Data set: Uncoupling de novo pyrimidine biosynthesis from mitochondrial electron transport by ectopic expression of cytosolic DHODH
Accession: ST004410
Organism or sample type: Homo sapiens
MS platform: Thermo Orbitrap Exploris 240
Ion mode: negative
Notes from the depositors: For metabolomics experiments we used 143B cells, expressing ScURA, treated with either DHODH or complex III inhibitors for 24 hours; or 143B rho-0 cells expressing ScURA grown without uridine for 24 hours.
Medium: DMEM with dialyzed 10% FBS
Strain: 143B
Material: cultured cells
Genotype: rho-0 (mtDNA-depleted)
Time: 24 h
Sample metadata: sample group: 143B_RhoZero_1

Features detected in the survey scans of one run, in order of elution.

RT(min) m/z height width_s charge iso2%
20.36 199.000 2.0e5 14 - -
20.36 165.041 2.0e5 17 - -
20.37 294.904 2.2e5 17 - -
20.37 271.228 1.6e5 5 - -
20.39 101.024 2.8e5 21 - -
20.39 166.994 1.7e5 16 - -
20.41 87.009 1.7e5 5 - -
20.42 257.240 1.2e5 6 - -
20.45 87.045 2.1e5 14 - -
20.49 171.103 3.5e5 53 - -
20.49 80.012 1.8e5 8 - -
20.50 221.155 1.4e5 8 - -
20.52 98.967 1.9e5 9 - -
20.54 269.249 2.6e5 9 - -
20.54 297.244 2.4e5 17 - -
20.54 237.134 1.7e5 6 - -
20.55 184.968 1.5e5 10 - -
20.57 311.169 1.5e5 4 - -
20.58 293.176 2.8e5 22 - -
20.60 140.978 1.8e5 5 - -
20.62 60.987 6.4e5 12 - -
20.62 185.118 2.0e5 13 - -
20.68 60.991 1.1e6 5 - -
20.68 61.000 5.6e5 8 - -
20.68 143.071 1.6e5 15 - -
20.70 128.997 2.6e5 24 - -
20.73 204.913 2.0e5 23 - -
20.75 226.862 5.3e5 34 - -
20.75 60.009 2.4e5 22 - -
20.75 178.903 2.4e5 19 - -
20.76 184.961 3.1e5 36 - -
20.78 257.240 2.7e5 58 - -
20.78 325.184 1.8e5 19 - -
20.78 165.041 1.5e5 5 - -
20.80 157.087 1.4e5 8 - -
20.83 87.045 2.0e5 33 - -
20.86 185.118 2.4e5 44 - -
20.88 61.000 6.5e5 8 - -
20.88 311.169 1.3e5 8 - -
20.91 227.202 4.1e5 19 - -
20.93 165.041 2.1e5 14 - -
20.93 115.076 1.8e5 8 - -
20.93 140.978 1.2e5 11 - -
20.94 61.000 6.6e5 7 - -
20.94 293.176 2.8e5 10 - -
20.96 60.987 5.6e5 7 - -
20.97 60.991 1.2e6 9 - -
20.97 334.896 1.6e5 16 - -
21.02 61.001 5.6e5 6 - -
21.02 60.969 2.0e5 36 - -
21.02 297.244 1.8e5 26 - -
21.02 238.128 1.6e5 12 - -
21.04 60.999 4.5e5 13 - -
21.04 253.217 1.7e5 8 - -
21.10 226.863 5.4e5 25 - -
21.10 215.129 1.4e5 9 - -
21.14 117.019 2.6e5 54 - -
21.14 129.056 2.1e5 47 - -
21.15 204.913 2.1e5 8 - -
21.17 199.000 1.7e5 11 - -
21.17 294.904 1.5e5 7 - -
21.17 185.155 1.5e5 11 - -
21.19 157.087 2.0e5 11 - -
21.22 146.966 1.9e5 23 - -
21.30 325.184 2.3e5 28 - -
21.33 129.056 2.2e5 7 - -
21.35 235.121 3.5e5 29 - -
21.36 163.062 4.9e5 17 - -
21.36 85.030 2.5e5 33 - -
21.41 60.999 6.1e5 13 - -
21.43 312.011 2.6e5 31 - -
21.43 334.896 1.7e5 13 - -
21.44 129.056 1.9e5 46 - -
21.48 281.249 1.6e5 12 - -
21.49 293.176 2.9e5 15 - -
21.49 188.939 2.4e5 15 - -
21.49 61.004 1.8e5 29 - -
21.49 115.076 1.7e5 13 - -
21.51 140.978 1.9e5 18 - -
21.52 165.041 1.6e5 14 - -
21.59 146.966 2.3e5 17 - -
21.59 281.161 1.4e5 10 - -
21.61 205.160 3.1e5 16 - -
21.65 87.045 1.9e5 26 - -
21.65 238.128 1.3e5 9 - -
21.69 101.024 2.5e5 14 - -
21.69 199.000 1.6e5 6 - -
21.73 255.237 2.1e5 33 - -
21.75 204.913 2.4e5 23 - -
21.77 61.000 6.8e5 8 - -
21.77 61.005 1.8e5 16 - -
21.77 166.994 1.4e5 9 - -
21.78 61.000 5.7e5 10 - -
21.80 165.041 1.5e5 8 - -
21.82 334.896 1.4e5 10 - -
21.85 312.011 2.8e5 10 - -
21.85 115.076 1.7e5 32 - -
21.86 128.997 2.8e5 44 - -
21.86 102.064 1.3e5 16 - -
21.88 253.217 2.0e5 37 - -
21.88 241.217 1.9e5 19 - -
21.88 185.118 1.6e5 21 - -
21.91 226.861 5.0e5 41 - -
21.91 85.030 3.1e5 39 - -
21.91 61.012 1.4e5 6 - -
21.93 60.986 7.3e5 5 - -
21.93 61.000 4.6e5 14 - -
21.94 87.009 2.8e5 12 - -
21.94 311.169 1.7e5 5 - -
21.96 60.990 8.9e5 6 - -
21.98 60.999 7.1e5 5 - -
21.98 143.071 1.4e5 6 - -
21.99 297.244 2.6e5 18 - -
21.99 206.950 2.2e5 11 - -
22.01 98.967 2.1e5 9 - -
22.01 60.981 2.0e5 22 - -
22.06 60.009 2.8e5 74 - -
22.07 169.098 2.3e5 12 - -
22.09 290.029 1.6e5 15 - -
22.11 257.240 2.7e5 26 - -
22.15 117.019 2.8e5 29 - -
22.19 199.000 2.3e5 21 - -
22.23 325.184 1.5e5 10 - -
22.25 80.965 5.0e5 14 - -
22.28 166.994 1.4e5 7 - -
22.30 237.134 2.0e5 5 - -
22.30 102.064 1.9e5 8 - -
22.32 87.045 2.1e5 18 - -
22.32 87.009 1.6e5 6 - -
22.33 61.000 6.2e5 11 - -
22.35 205.160 2.5e5 10 - -
22.44 188.939 2.3e5 34 - -
22.49 641.090 1.1e5 6 - -
22.52 60.987 6.5e5 8 - -
22.52 61.005 1.7e5 20 - -
22.52 281.160 1.6e5 8 - -
22.52 185.155 1.2e5 7 - -
22.54 146.966 2.9e5 57 - -
22.54 185.118 1.9e5 6 - -
22.54 157.087 1.2e5 7 - -
22.54 238.128 1.2e5 6 - -
22.56 339.199 1.3e5 11 - -
22.57 253.217 1.9e5 21 - -
22.60 60.986 4.9e5 14 - -
22.64 178.903 2.7e5 28 - -
22.69 226.865 4.6e5 9 - -
22.73 205.160 1.8e5 18 - -
22.75 185.118 1.5e5 12 - -
22.77 255.237 2.0e5 12 - -
22.78 238.128 1.2e5 9 - -
22.80 87.009 1.5e5 7 - -
22.83 199.000 2.0e5 9 - -
22.85 281.249 1.7e5 13 - -
22.86 226.863 5.4e5 81 - -
22.86 325.184 1.9e5 6 - -
22.88 115.004 1.6e5 18 - -
22.93 162.960 2.5e5 4 - -
22.93 129.056 2.1e5 42 - -
